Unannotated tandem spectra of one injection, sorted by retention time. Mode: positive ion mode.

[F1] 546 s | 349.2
#m/z	Height
81.1	54
289.2	42
303.1	52
319.1	56
339.9	56
347.1	60
347.2	56
349.0	50
349.2	999
349.2	88

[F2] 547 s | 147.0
#m/z	Height
122.0	43
123.0	26
124.0	999
132.0	26
134.0	333
135.0	27
147.0	316

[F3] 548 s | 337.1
#m/z	Height
163.0	94
226.2	91
254.3	84
321.3	178
335.2	109
335.2	91
337.0	87
337.1	999
337.1	81
337.2	81

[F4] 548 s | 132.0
#m/z	Height
83.0	43
87.0	45
108.5	73
109.5	69
113.0	47
120.0	47
122.0	999
123.0	59
124.0	81
132.0	534

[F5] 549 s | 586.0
#m/z	Height
129.1	87
157.1	81
206.0	107
219.1	97
230.1	78
385.8	123
558.0	624
560.4	116
584.3	87
586.0	999

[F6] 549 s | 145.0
#m/z	Height
122.0	999
123.0	23
124.0	37
132.0	320
145.0	379

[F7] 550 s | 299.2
#m/z	Height
95.1	66
127.1	66
133.1	147
156.1	58
232.1	72
241.1	53
249.9	66
252.2	53
279.2	61
299.2	999

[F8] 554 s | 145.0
#m/z	Height
122.0	999
123.0	20
124.0	27
132.0	305
145.0	410

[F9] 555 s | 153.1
#m/z	Height
131.0	38
137.1	48
153.1	107
153.1	999

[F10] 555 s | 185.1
#m/z	Height
117.0	100
118.0	103
127.0	87
133.0	63
144.0	108
149.0	66
162.0	79
185.1	50
185.1	999

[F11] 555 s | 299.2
#m/z	Height
81.0	54
81.1	88
154.0	60
217.2	74
253.2	63
257.1	83
260.0	54
280.0	57
297.2	54
299.2	999

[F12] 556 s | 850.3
#m/z	Height
223.1	226
225.1	270
300.1	247
355.1	706
356.1	238
359.0	305
371.1	999
372.1	328
373.1	244
445.1	593

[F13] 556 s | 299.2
#m/z	Height
163.1	42
173.1	52
180.2	60
230.1	58
247.1	40
277.9	40
297.2	58
299.1	46
299.2	999
299.2	56

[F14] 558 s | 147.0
#m/z	Height
122.0	64
123.0	41
124.0	999
125.0	33
134.0	316
147.0	352

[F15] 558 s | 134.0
#m/z	Height
89.1	79
96.9	60
124.0	999
133.9	71
134.0	193
134.0	71
134.1	48
134.1	51
134.1	51

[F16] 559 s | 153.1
#m/z	Height
110.1	31
125.1	39
135.1	42
153.1	31
153.1	139
153.1	999

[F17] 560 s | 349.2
#m/z	Height
219.1	54
233.1	38
265.1	52
280.1	52
291.3	38
293.1	47
347.1	47
347.2	117
349.2	999
349.3	40

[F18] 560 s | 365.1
#m/z	Height
80.9	243
101.1	77
237.1	114
238.1	63
320.2	74
331.2	63
349.3	85
349.3	66
365.1	999
365.2	111

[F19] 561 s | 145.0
#m/z	Height
122.0	999
124.0	33
132.0	365
145.0	353

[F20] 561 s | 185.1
#m/z	Height
119.0	49
132.9	50
134.0	65
144.0	173
161.0	65
162.0	90
163.0	103
167.1	58
171.1	56
185.1	999

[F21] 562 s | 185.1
#m/z	Height
116.0	48
133.0	46
141.1	55
143.9	66
144.0	162
162.0	140
163.0	66
164.0	48
173.0	48
185.1	999

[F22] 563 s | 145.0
#m/z	Height
122.0	999
124.0	29
132.0	351
145.0	402

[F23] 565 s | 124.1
#m/z	Height
83.1	7
116.0	9
124.0	167
124.0	8
124.1	6
124.1	999

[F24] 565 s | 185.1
#m/z	Height
103.0	71
116.0	98
117.0	48
127.0	50
129.0	48
144.0	207
145.0	50
162.0	45
185.1	53
185.1	999

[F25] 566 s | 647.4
#m/z	Height
190.9	104
247.1	130
249.1	114
264.3	999
265.3	153
282.3	189
299.1	146
644.0	273
647.4	452
647.4	163

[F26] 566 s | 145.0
#m/z	Height
122.0	999
124.0	40
132.0	317
134.0	33
145.0	320

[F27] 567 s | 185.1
#m/z	Height
117.0	77
118.0	63
126.0	66
133.0	63
134.0	69
143.1	74
149.0	115
161.0	99
162.0	104
185.1	999

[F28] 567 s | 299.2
#m/z	Height
141.0	61
165.1	68
179.0	66
239.1	58
253.2	66
282.3	58
297.2	63
297.3	63
299.2	999
299.2	222

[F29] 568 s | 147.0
#m/z	Height
122.0	61
123.0	42
124.0	999
134.0	314
147.0	249

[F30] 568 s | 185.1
#m/z	Height
116.0	70
118.0	50
129.0	60
133.0	72
143.9	52
143.9	52
144.0	189
162.0	239
174.0	127
185.1	999

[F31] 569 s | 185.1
#m/z	Height
115.0	163
118.0	99
124.1	59
131.0	61
144.0	212
149.0	75
162.0	54
163.0	86
185.1	999
185.2	59

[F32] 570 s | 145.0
#m/z	Height
122.0	999
124.0	34
132.0	295
145.0	363

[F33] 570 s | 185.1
#m/z	Height
100.1	63
115.0	281
116.0	190
118.0	70
129.1	57
142.0	55
144.0	91
162.0	148
167.1	70
185.1	999

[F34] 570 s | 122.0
#m/z	Height
110.9	18
122.0	999
122.1	26
122.1	23

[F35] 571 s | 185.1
#m/z	Height
114.9	47
116.9	69
118.0	51
133.0	60
140.0	47
162.0	152
166.1	49
174.0	49
185.1	154
185.1	999

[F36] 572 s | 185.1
#m/z	Height
115.0	265
127.0	65
128.0	71
131.0	68
144.0	280
145.0	91
146.0	62
185.0	106
185.1	65
185.1	999

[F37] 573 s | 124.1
#m/z	Height
83.1	7
95.1	6
106.0	8
123.9	6
123.9	5
124.0	214
124.0	5
124.1	999

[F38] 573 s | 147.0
#m/z	Height
122.0	38
123.0	31
124.0	999
125.0	25
134.0	313
147.0	370

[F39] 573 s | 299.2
#m/z	Height
154.1	55
184.9	55
193.1	60
239.1	48
241.1	48
244.2	53
253.2	80
257.1	55
299.1	50
299.2	999

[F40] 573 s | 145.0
#m/z	Height
122.0	999
124.0	26
132.0	306
134.0	25
145.0	356

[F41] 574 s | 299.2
#m/z	Height
89.1	35
118.0	42
175.2	42
199.1	40
218.2	32
239.0	37
243.1	33
253.2	95
297.2	35
299.2	999

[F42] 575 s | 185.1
#m/z	Height
115.0	112
116.0	59
117.0	39
127.0	48
134.0	57
144.0	68
149.0	57
162.0	103
164.0	52
185.1	999

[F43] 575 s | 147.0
#m/z	Height
106.0	24
122.0	54
123.0	36
124.0	999
134.0	376
135.0	21
147.0	260

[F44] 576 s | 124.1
#m/z	Height
83.1	59
106.0	7
107.1	6
116.0	10
124.0	195
124.0	11
124.1	999

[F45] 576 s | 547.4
#m/z	Height
149.0	111
165.0	105
193.0	874
305.1	999
306.1	304
323.1	203
324.1	125
379.8	162
544.8	128
547.4	182

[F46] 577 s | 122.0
#m/z	Height
94.9	26
100.0	39
104.0	25
122.0	999
122.1	34
122.1	63

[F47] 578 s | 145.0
#m/z	Height
122.0	999
124.0	30
132.0	265
145.0	297

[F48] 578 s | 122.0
#m/z	Height
98.9	13
104.0	19
122.0	999
122.1	23
122.1	53

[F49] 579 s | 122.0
#m/z	Height
122.0	999
122.1	53
122.1	31
122.1	45

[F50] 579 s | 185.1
#m/z	Height
115.0	69
118.0	78
118.0	160
144.0	251
149.0	65
162.0	57
163.0	42
172.0	60
185.1	72
185.1	999

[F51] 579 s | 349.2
#m/z	Height
109.1	69
199.1	53
224.1	60
229.1	66
292.1	80
333.3	60
347.2	66
349.2	999
349.2	103
349.3	71

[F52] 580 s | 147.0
#m/z	Height
122.0	61
123.0	46
124.0	999
134.0	313
147.0	251

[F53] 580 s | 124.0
#m/z	Height
83.1	8
114.0	8
116.0	10
117.0	9
124.0	122
124.1	999

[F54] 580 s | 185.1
#m/z	Height
115.0	140
117.0	178
131.9	75
133.0	94
144.0	97
151.0	57
162.0	186
164.0	59
172.0	127
185.1	999

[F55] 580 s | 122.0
#m/z	Height
82.9	11
104.0	13
107.1	15
108.1	11
122.0	999
122.3	12

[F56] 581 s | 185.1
#m/z	Height
101.1	37
115.0	150
118.0	55
118.0	37
143.1	36
144.0	85
146.0	52
149.0	37
162.0	275
185.1	999

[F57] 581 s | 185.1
#m/z	Height
112.1	42
115.0	101
116.0	49
117.0	40
135.0	39
149.0	65
162.0	107
167.1	39
185.1	999
185.3	48

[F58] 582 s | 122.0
#m/z	Height
80.9	30
81.0	27
100.9	22
104.0	53
122.0	999
122.1	78

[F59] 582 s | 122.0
#m/z	Height
83.1	29
122.0	999
122.1	28
122.1	65

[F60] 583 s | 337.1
#m/z	Height
97.1	181
125.1	137
137.1	92
138.1	108
219.2	111
321.3	178
335.2	146
335.2	111
335.3	175
337.1	999

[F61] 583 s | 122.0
#m/z	Height
83.1	19
95.1	19
104.0	15
115.9	16
122.0	999
122.1	16
122.1	40

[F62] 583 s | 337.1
#m/z	Height
124.0	88
192.0	70
211.1	88
221.1	68
263.1	65
279.1	96
321.3	196
335.2	189
335.3	70
337.1	999

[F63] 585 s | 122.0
#m/z	Height
122.0	999
122.1	14
122.1	51

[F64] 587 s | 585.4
#m/z	Height
111.0	57
137.1	79
209.1	61
394.0	61
445.1	83
558.0	126
559.0	71
560.9	65
582.4	61
585.4	999

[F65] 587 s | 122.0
#m/z	Height
98.9	23
105.1	24
122.0	999
122.1	24
122.1	67

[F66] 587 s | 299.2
#m/z	Height
225.1	40
241.1	38
252.1	48
253.2	107
282.2	40
283.2	50
297.2	59
297.2	40
299.1	48
299.2	999

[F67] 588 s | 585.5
#m/z	Height
91.0	11
210.9	14
241.0	10
259.2	13
295.1	12
529.4	16
558.0	48
583.3	21
585.1	14
585.4	999

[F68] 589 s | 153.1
#m/z	Height
110.1	34
153.1	121
153.1	999

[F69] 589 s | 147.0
#m/z	Height
122.0	49
123.0	57
124.0	999
125.0	32
132.0	24
133.0	24
134.0	327
147.0	381

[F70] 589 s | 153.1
#m/z	Height
83.1	36
97.1	38
125.1	86
136.1	36
137.1	36
153.1	36
153.1	999

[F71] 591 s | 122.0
#m/z	Height
100.5	12
104.0	9
121.8	8
121.9	9
122.0	999
122.1	16

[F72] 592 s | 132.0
#m/z	Height
86.1	63
97.0	49
98.8	44
100.5	56
122.0	999
124.0	123
131.9	60
132.0	404
132.1	60

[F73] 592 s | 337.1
#m/z	Height
80.9	78
83.1	94
98.1	78
247.9	75
315.0	81
335.1	91
335.2	81
335.2	140
335.3	78
337.1	999

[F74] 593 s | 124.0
#m/z	Height
83.1	31
117.0	10
124.0	171
124.0	16
124.1	999

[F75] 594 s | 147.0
#m/z	Height
122.0	38
123.0	35
124.0	999
125.0	20
134.0	305
147.0	332

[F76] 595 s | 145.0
#m/z	Height
122.0	999
124.0	21
132.0	326
145.0	390

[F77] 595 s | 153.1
#m/z	Height
96.1	40
110.1	39
122.1	27
133.9	31
134.0	31
136.1	39
152.9	28
153.1	31
153.1	110
153.1	999

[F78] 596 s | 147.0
#m/z	Height
106.0	21
122.0	47
123.0	41
124.0	999
134.0	335
147.0	343

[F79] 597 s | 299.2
#m/z	Height
199.1	36
200.1	27
253.2	33
255.2	31
282.3	46
283.2	30
297.2	33
299.1	30
299.2	999
299.2	184

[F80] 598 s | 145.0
#m/z	Height
122.0	999
123.0	21
124.0	49
132.0	305
145.0	420

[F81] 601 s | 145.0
#m/z	Height
122.0	999
124.0	27
132.0	304
145.0	377

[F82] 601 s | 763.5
#m/z	Height
101.1	999
211.1	86
217.1	83
231.1	79
251.1	79
346.3	107
396.0	79
632.4	110
759.7	131
763.5	90

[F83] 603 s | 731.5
#m/z	Height
172.1	97
229.1	82
287.1	94
327.1	88
558.0	97
686.4	999
687.4	984
688.4	420
691.4	209
731.5	170

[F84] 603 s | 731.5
#m/z	Height
253.0	68
422.1	63
551.3	136
654.7	75
663.4	79
686.4	940
687.4	999
688.4	440
690.9	63
731.5	95

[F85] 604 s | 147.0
#m/z	Height
122.0	23
123.0	72
124.0	999
125.0	34
132.0	30
134.0	364
147.0	297

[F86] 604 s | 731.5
#m/z	Height
647.4	50
663.5	61
675.0	54
685.4	59
686.4	522
687.4	999
688.5	147
689.4	86
691.4	60
731.3	44

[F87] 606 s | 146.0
#m/z	Height
122.0	999
123.0	36
124.0	407
132.0	280
134.0	120
146.0	25

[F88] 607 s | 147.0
#m/z	Height
122.0	21
123.0	41
124.0	999
125.0	30
132.0	33
134.0	355
147.0	306

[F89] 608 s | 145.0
#m/z	Height
122.0	999
124.0	42
132.0	336
145.0	305

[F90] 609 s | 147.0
#m/z	Height
106.0	28
122.0	70
123.0	28
124.0	999
132.0	22
134.0	381
147.0	382

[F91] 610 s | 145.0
#m/z	Height
122.0	999
123.0	21
124.0	33
132.0	288
145.0	332

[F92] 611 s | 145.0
#m/z	Height
122.0	999
123.0	25
124.0	37
132.0	308
145.0	359

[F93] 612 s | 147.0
#m/z	Height
122.0	59
123.0	55
124.0	999
134.0	272
147.0	345

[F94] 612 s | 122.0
#m/z	Height
80.0	14
83.1	15
104.0	13
121.9	14
122.0	999
122.1	37
122.1	43

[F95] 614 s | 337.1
#m/z	Height
116.0	51
165.0	53
193.1	70
198.2	53
277.1	62
295.0	66
335.1	78
337.1	999
337.2	98
337.2	95

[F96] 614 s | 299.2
#m/z	Height
80.9	106
134.0	83
174.1	80
176.0	77
253.2	106
297.1	92
299.0	72
299.1	74
299.1	143
299.2	999

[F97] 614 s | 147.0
#m/z	Height
122.0	42
123.0	22
124.0	999
134.0	383
147.0	317

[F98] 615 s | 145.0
#m/z	Height
122.0	999
124.0	34
132.0	319
145.0	400

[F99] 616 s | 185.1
#m/z	Height
115.0	468
117.0	329
118.0	113
118.0	256
144.0	302
149.0	120
162.0	634
164.0	179
180.0	173
185.1	999

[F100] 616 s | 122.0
#m/z	Height
121.0	24
121.9	18
122.0	999
122.1	30
122.1	59

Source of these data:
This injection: blank injection
